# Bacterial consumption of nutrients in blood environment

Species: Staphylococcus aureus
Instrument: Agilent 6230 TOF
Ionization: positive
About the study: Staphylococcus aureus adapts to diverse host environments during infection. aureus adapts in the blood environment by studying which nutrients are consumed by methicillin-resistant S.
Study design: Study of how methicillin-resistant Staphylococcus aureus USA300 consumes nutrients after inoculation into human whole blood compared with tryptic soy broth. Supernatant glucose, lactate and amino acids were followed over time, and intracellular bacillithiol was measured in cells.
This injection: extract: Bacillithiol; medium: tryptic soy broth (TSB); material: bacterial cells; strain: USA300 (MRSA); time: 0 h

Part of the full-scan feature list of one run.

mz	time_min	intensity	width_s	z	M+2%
371.329	12.36	1.7e4	10	-	-
373.066	12.36	1.5e4	28	-	-
375.086	12.36	1.0e4	11	-	-
218.072	12.36	8.6e3	7	-	-
273.116	12.38	1.3e4	12	-	-
319.019	12.38	1.3e4	5	-	-
208.560	12.38	9.9e3	28	-	-
219.117	12.38	9.6e3	26	-	-
108.553	12.38	7.8e3	9	-	-
150.570	12.38	7.1e3	15	-	-
155.528	12.40	3.1e4	27	-	-
246.122	12.40	2.4e4	23	-	-
183.613	12.40	1.9e4	7	-	-
300.114	12.40	1.9e4	31	-	-
121.556	12.40	1.5e4	48	-	-
113.981	12.40	1.4e4	23	-	-
115.080	12.40	1.4e4	5	-	-
213.567	12.40	1.3e4	24	-	-
276.089	12.40	1.1e4	6	-	-
249.528	12.40	8.6e3	16	-	-
165.036	12.40	8.6e3	15	-	-
286.016	12.40	7.8e3	18	-	-
255.089	12.40	7.6e3	13	-	-
162.523	12.40	7.1e3	16	-	-
256.988	12.41	3.1e4	27	-	-
205.048	12.41	3.0e4	14	-	-
149.072	12.41	2.9e4	31	-	-
262.107	12.41	2.4e4	34	-	-
188.052	12.41	2.3e4	23	-	-
286.540	12.41	1.3e4	22	-	-
280.999	12.41	1.3e4	17	-	-
444.984	12.41	1.1e4	21	-	-
163.577	12.41	1.1e4	13	-	-
219.112	12.41	9.8e3	7	-	-
222.074	12.41	9.5e3	10	-	-
194.542	12.41	7.4e3	17	-	-
265.031	12.41	7.4e3	15	-	-
221.560	12.43	3.2e4	23	-	-
317.131	12.43	2.7e4	45	-	-
113.545	12.43	2.3e4	46	-	-
257.520	12.43	2.2e4	21	-	-
272.086	12.43	2.2e4	47	-	-
157.021	12.43	2.1e4	55	-	-
283.101	12.43	1.6e4	46	-	-
302.000	12.43	1.0e4	13	-	-
360.030	12.43	1.0e4	26	-	-
391.066	12.43	9.2e3	11	-	-
87.530	12.43	8.0e3	8	-	-
77.511	12.43	8.0e3	27	-	-
374.053	12.43	7.5e3	16	-	-
144.564	12.43	7.2e3	7	-	-
134.496	12.45	2.7e4	24	-	-
130.003	12.45	2.2e4	32	-	-
171.037	12.45	1.9e4	12	-	-
147.560	12.45	1.9e4	35	-	-
155.010	12.45	1.8e4	19	-	-
189.052	12.45	1.7e4	25	-	-
228.500	12.45	1.2e4	16	-	-
460.965	12.45	1.0e4	22	-	-
222.077	12.45	9.0e3	11	-	-
179.539	12.46	2.3e4	32	-	-
296.977	12.46	1.9e4	15	-	-
237.009	12.46	1.9e4	39	-	-
207.989	12.46	1.5e4	19	-	-
319.016	12.46	1.4e4	18	-	-
289.180	12.46	1.3e4	6	-	-
273.111	12.46	1.3e4	11	-	-
196.037	12.46	1.2e4	16	-	-
318.021	12.46	9.9e3	42	-	-
150.517	12.46	9.4e3	25	-	-
125.551	12.46	9.4e3	33	-	-
76.494	12.46	7.8e3	29	-	-
218.068	12.46	7.8e3	16	-	-
256.095	12.46	7.5e3	18	-	-
263.089	12.48	3.4e4	21	-	-
214.921	12.48	3.0e4	24	-	-
137.068	12.48	2.9e4	40	-	-
116.053	12.48	2.9e4	30	-	-
288.683	12.48	2.6e4	7	-	-
150.068	12.48	2.3e4	33	-	-
204.544	12.48	2.2e4	24	-	-
576.354	12.48	2.2e4	7	1	-
372.031	12.48	2.0e4	28	-	-
249.010	12.48	1.8e4	21	-	-
130.068	12.48	1.7e4	24	-	-
71.510	12.48	1.7e4	50	-	-
113.048	12.48	1.5e4	59	-	-
278.032	12.48	1.4e4	45	-	-
69.984	12.48	1.3e4	50	-	-
143.505	12.48	1.2e4	22	-	-
288.114	12.48	1.2e4	30	-	-
190.984	12.48	1.1e4	4	-	-
355.017	12.48	1.1e4	14	-	-
244.520	12.48	8.1e3	16	-	-
191.547	12.48	7.7e3	10	-	-
305.145	12.48	7.6e3	19	-	-
93.504	12.48	7.5e3	8	-	-
269.525	12.48	7.3e3	13	-	-
109.540	12.48	7.1e3	14	-	-
389.047	12.50	2.7e4	27	-	-
248.094	12.50	1.9e4	29	-	-
266.027	12.50	1.9e4	25	-	-
211.037	12.50	1.5e4	20	-	-
277.098	12.50	1.2e4	49	-	-
255.949	12.50	1.1e4	23	-	-
285.112	12.50	9.6e3	13	-	-
133.559	12.50	9.1e3	23	-	-
322.500	12.50	8.7e3	12	-	-
266.078	12.50	8.7e3	20	-	-
347.010	12.50	8.6e3	22	-	-
443.949	12.50	7.7e3	19	-	-
305.138	12.50	7.6e3	12	-	-
246.070	12.51	3.0e4	43	-	-
200.030	12.51	1.4e4	13	-	-
219.058	12.51	1.1e4	24	-	-
302.130	12.51	9.6e3	28	-	-
196.183	12.53	2.7e4	6	-	-
56.977	12.53	2.4e4	52	-	-
171.041	12.53	1.6e4	7	-	-
132.146	12.53	1.1e4	10	-	-
142.068	12.53	1.1e4	19	-	-
141.960	12.53	8.7e3	18	-	-
128.951	12.53	8.3e3	23	-	-
340.956	12.53	8.0e3	31	-	-
151.036	12.55	2.6e4	6	-	-
333.029	12.55	2.0e4	46	-	-
249.101	12.55	1.6e4	17	-	-
329.973	12.55	1.2e4	12	-	-
295.048	12.55	1.1e4	15	-	-
203.139	12.55	1.0e4	6	-	-
159.012	12.56	1.8e4	15	-	-
151.571	12.56	1.0e4	74	-	-
377.052	12.56	8.1e3	19	-	-
177.088	12.56	7.7e3	5	-	-
183.613	12.58	2.3e4	6	-	-
210.089	12.58	1.4e4	7	-	-
236.009	12.58	7.5e3	15	-	-
240.209	12.60	3.1e4	7	-	-
296.982	12.60	1.3e4	5	-	-
290.019	12.60	8.1e3	34	-	-
199.079	12.60	8.0e3	11	-	-
198.124	12.60	7.2e3	5	-	-
285.110	12.61	8.9e3	5	-	-
217.106	12.63	1.4e4	7	-	-
355.022	12.63	7.5e3	6	-	-
129.090	12.65	3.2e4	4	-	-
288.683	12.65	2.8e4	6	-	-
576.354	12.65	2.1e4	6	-	-
216.080	12.65	1.2e4	7	-	-
196.183	12.66	2.2e4	5	-	-
171.033	12.66	1.3e4	4	-	-
289.180	12.66	1.1e4	5	-	-
307.035	12.66	1.0e4	43	-	-
158.158	12.66	7.4e3	9	-	-
263.089	12.68	2.7e4	13	-	-
223.629	12.68	1.4e4	5	-	-
152.949	12.68	8.1e3	31	-	-
278.206	12.70	2.6e4	13	-	-
171.079	12.70	7.9e3	4	-	-
204.056	12.70	7.1e3	16	-	-
226.193	12.71	3.6e4	7	-	-
252.019	12.71	1.5e4	50	-	-
293.042	12.71	1.3e4	13	-	-
555.368	12.71	1.2e4	8	-	-
235.966	12.71	1.0e4	12	-	-
223.202	12.71	9.3e3	6	-	-
241.207	12.73	1.4e4	28	-	-
233.971	12.73	1.3e4	31	-	-
236.155	12.73	8.5e3	10	-	-
340.047	12.73	8.5e3	37	-	-
329.974	12.73	7.7e3	13	-	-
337.034	12.75	8.4e3	12	-	-
192.942	12.75	7.1e3	12	-	-
157.170	12.76	2.7e4	5	-	-
258.183	12.76	1.1e4	12	-	-
237.215	12.76	1.0e4	12	-	-
172.140	12.76	7.2e3	12	-	-
87.089	12.78	2.9e4	21	-	-
89.103	12.78	2.5e4	7	-	-
101.581	12.78	1.5e4	12	-	-
263.179	12.80	2.8e4	10	2	-
221.168	12.80	2.1e4	5	-	-
217.114	12.80	1.9e4	4	-	-
267.222	12.80	9.3e3	5	-	-
357.058	12.83	7.5e3	21	-	-
223.199	12.85	1.1e4	12	-	-
326.047	12.85	9.2e3	28	-	-
353.052	12.85	8.0e3	24	-	-
281.215	12.85	7.8e3	7	-	-
335.035	12.86	2.9e4	38	-	-
350.054	12.86	2.2e4	33	-	-
235.011	12.86	1.5e4	29	-	-
235.974	12.86	1.2e4	18	-	-
283.033	12.86	1.2e4	58	-	-
158.154	12.86	7.7e3	6	-	-
223.070	12.88	2.9e4	33	-	-
215.104	12.88	2.1e4	13	-	-
209.183	12.88	1.9e4	12	-	-
310.044	12.88	1.4e4	24	-	-
371.075	12.88	8.0e3	21	-	-
192.942	12.88	7.2e3	8	-	-
422.984	12.88	7.1e3	16	-	-
164.082	12.90	3.3e4	13	-	-
369.991	12.90	2.2e4	44	-	-
274.997	12.90	2.1e4	33	-	-
248.091	12.90	1.7e4	103	-	-
293.039	12.90	1.5e4	21	-	-
196.076	12.90	1.5e4	17	-	-
714.424	12.90	1.0e4	27	-	-
206.166	12.90	9.8e3	4	-	-
337.040	12.90	9.7e3	14	-	-
343.061	12.90	9.7e3	22	-	-
345.015	12.90	8.8e3	47	-	-
178.058	12.90	8.2e3	12	-	-
323.036	12.90	8.1e3	11	-	-
372.018	12.90	7.8e3	11	-	-
296.019	12.90	7.6e3	16	-	-
325.018	12.90	7.1e3	17	-	-
362.000	12.90	7.0e3	8	-	-
278.202	12.91	2.9e4	5	-	-
276.997	12.91	2.1e4	40	-	-
367.068	12.91	1.8e4	34	-	-
246.124	12.91	1.7e4	17	-	-
295.039	12.91	1.5e4	26	-	-
285.032	12.91	1.3e4	13	-	-
249.100	12.91	1.2e4	9	-	-
250.108	12.91	1.1e4	136	-	-
145.005	12.91	9.5e3	13	-	-
278.691	12.91	8.1e3	4	-	-
228.193	12.91	7.8e3	14	-	-
555.368	12.91	7.1e3	6	-	-
210.091	12.93	2.6e4	28	-	-
193.076	12.93	2.5e4	11	-	-
233.090	12.93	1.5e4	9	-	-
170.065	12.93	1.5e4	19	-	-
192.066	12.93	1.4e4	23	-	-
331.237	12.93	1.2e4	7	-	-
224.021	12.93	1.1e4	14	-	-
327.074	12.93	1.1e4	64	-	-
359.012	12.93	1.0e4	37	-	-
326.994	12.93	1.0e4	10	-	-
303.033	12.93	8.9e3	13	-	-
126.567	12.93	7.4e3	13	-	-
108.546	12.93	7.2e3	10	-	-
216.051	12.95	1.7e4	12	-	-
200.028	12.95	1.5e4	22	-	-
94.589	12.95	1.5e4	8	-	-
147.015	12.95	1.4e4	11	-	-
257.201	12.95	1.2e4	18	-	-
313.008	12.95	1.2e4	12	-	-
189.058	12.95	1.2e4	17	-	-
371.003	12.95	8.3e3	15	-	-
125.550	12.95	8.2e3	16	-	-
109.531	12.95	8.0e3	8	-	-
352.974	12.95	7.7e3	38	-	-
361.996	12.95	7.7e3	9	-	-
328.965	12.96	3.6e4	42	-	-
387.006	12.96	3.2e4	44	1	-
116.526	12.96	3.0e4	9	-	-
126.099	12.96	1.5e4	13	-	-
293.182	12.96	1.4e4	4	-	-
200.177	12.96	1.1e4	15	-	-
181.984	12.96	1.1e4	9	-	-
140.954	12.96	1.1e4	8	-	-
219.061	12.96	1.0e4	29	-	-
142.069	12.96	9.7e3	6	-	-
389.031	12.96	9.5e3	12	-	-
311.955	12.96	8.8e3	22	-	-
133.558	12.96	7.8e3	17	-	-
114.558	12.96	7.6e3	46	-	-
141.958	12.96	7.5e3	8	-	-
341.999	12.96	7.1e3	12	-	-
229.116	12.98	2.7e4	435	-	-
713.421	12.98	2.4e4	29	-	-
150.062	12.98	2.0e4	16	-	-
132.140	12.98	1.7e4	21	-	-
302.967	12.98	1.7e4	73	-	-
236.093	12.98	1.5e4	25	-	-
285.102	12.98	1.1e4	12	-	-
204.052	12.98	1.1e4	12	-	-
326.987	12.98	1.0e4	35	-	-
158.078	12.98	9.9e3	73	-	-
226.184	12.98	9.7e3	9	-	-
235.087	13.00	2.4e4	25	-	-
215.107	13.00	2.3e4	4	-	-
109.077	13.00	2.1e4	12	-	-
205.056	13.00	2.0e4	15	-	-
271.102	13.00	1.8e4	46	-	-
357.721	13.00	1.7e4	21	-	-
79.068	13.00	1.2e4	10	-	-
132.059	13.00	9.5e3	11	-	-
132.102	13.00	9.1e3	9	-	-
212.174	13.00	8.4e3	11	-	-
172.084	13.00	8.4e3	13	-	-
362.994	13.00	7.9e3	10	-	-
159.113	13.01	1.9e4	9	-	-
215.184	13.01	1.1e4	13	-	-
249.210	13.03	1.6e4	8	-	-
419.974	13.03	7.6e3	36	-	-
116.061	13.05	2.9e4	20	-	-
237.095	13.05	2.2e4	18	-	-
223.124	13.05	2.2e4	45	-	-
104.115	13.05	2.1e4	16	-	-
216.060	13.05	1.7e4	5	-	-
204.047	13.05	9.7e3	16	-	-
104.060	13.05	9.2e3	11	-	-
265.110	13.06	3.1e4	187	-	-
272.199	13.06	1.4e4	17	-	-
339.209	13.06	1.2e4	53	-	-
285.077	13.06	1.2e4	13	-	-
254.188	13.06	8.9e3	14	-	-
291.091	13.06	8.1e3	14	-	-
280.179	13.06	8.1e3	10	-	-
189.064	13.06	8.0e3	11	-	-
337.051	13.06	7.8e3	8	-	-
635.368	13.06	7.7e3	7	-	-
287.085	13.06	7.7e3	6	-	-
130.085	13.08	2.7e4	6	-	-
132.132	13.08	1.7e4	5	-	-
177.075	13.08	1.6e4	52	-	-
196.080	13.08	1.4e4	21	-	-
224.099	13.08	8.3e3	26	-	-
218.057	13.08	7.4e3	9	-	-
198.097	13.08	7.1e3	6	-	-
127.040	13.10	3.6e4	11	-	-
182.074	13.10	3.0e4	38	-	-
80.046	13.10	2.9e4	23	-	-
193.085	13.10	2.1e4	154	-	-
239.186	13.10	1.6e4	17	-	-
222.112	13.10	1.3e4	23	-	-
178.059	13.10	9.0e3	9	-	-
254.104	13.10	8.2e3	33	-	-
215.113	13.11	2.0e4	11	-	-
257.129	13.11	1.2e4	84	-	-
222.104	13.11	1.0e4	7	-	-
116.530	13.11	8.2e3	5	-	-
310.205	13.13	1.6e4	195	-	-
225.178	13.13	1.3e4	8	-	-
323.042	13.13	1.1e4	18	-	-
303.089	13.13	9.0e3	28	-	-
310.053	13.15	8.6e3	6	-	-
57.068	13.15	7.3e3	42	-	-
127.122	13.16	3.5e4	14	-	-
141.034	13.16	1.9e4	19	-	-
78.575	13.16	8.2e3	7	-	-
217.116	13.18	2.4e4	20	-	-
202.192	13.18	1.4e4	10	-	-
270.115	13.18	1.1e4	13	-	-
210.096	13.20	2.1e4	21	-	-
132.123	13.20	1.4e4	7	-	-
65.575	13.20	7.9e3	5	-	-
279.098	13.21	8.5e3	10	-	-
232.112	13.23	9.2e3	7	-	-
293.042	13.23	8.4e3	21	-	-
80.594	13.23	8.3e3	7	-	-
247.661	13.23	8.1e3	6	-	-
189.059	13.23	7.6e3	7	-	-
144.119	13.25	1.1e4	24	-	-
333.031	13.25	7.5e3	10	-	-
173.177	13.26	1.5e4	6	-	-
238.196	13.26	7.1e3	6	-	-
217.204	13.28	2.3e4	10	-	-
151.128	13.28	1.0e4	18	-	-
262.088	13.28	9.6e3	9	-	-
287.245	13.28	8.0e3	5	-	-
305.107	13.28	7.0e3	7	-	-
71.571	13.30	3.6e4	10	-	-
256.206	13.30	2.7e4	28	-	-
64.563	13.30	1.3e4	9	-	-
336.323	13.30	7.2e3	26	-	-
203.134	13.30	7.2e3	7	-	-
263.182	13.30	7.1e3	7	-	-
86.090	13.31	2.2e4	14	-	-
199.193	13.31	2.2e4	11	-	-
104.103	13.31	1.2e4	376	-	-
323.044	13.31	1.1e4	93	-	-
200.024	13.31	1.0e4	18	-	-
223.073	13.33	2.4e4	15	-	-
203.099	13.33	1.1e4	45	-	-
317.119	13.33	1.1e4	7	-	-
399.249	13.33	8.8e3	50	-	-
147.018	13.33	8.3e3	23	-	-
307.125	13.33	8.0e3	7	-	-
323.185	13.33	7.9e3	21	-	-
413.230	13.33	7.6e3	20	-	-
485.361	13.35	1.4e4	12	-	-
521.340	13.35	1.2e4	10	-	-
292.254	13.36	1.1e4	6	-	-
169.140	13.36	1.0e4	9	-	-
232.107	13.36	9.7e3	8	-	-
188.056	13.36	8.7e3	11	-	-
424.268	13.36	7.8e3	8	-	-
246.235	13.38	1.8e4	13	-	-
212.188	13.38	1.3e4	12	-	-
635.368	13.38	1.2e4	13	-	-
277.000	13.38	9.1e3	18	-	-
178.061	13.38	7.8e3	8	-	-
238.200	13.38	7.6e3	6	-	-
232.215	13.40	1.6e4	14	-	-
389.269	13.40	1.1e4	9	-	-
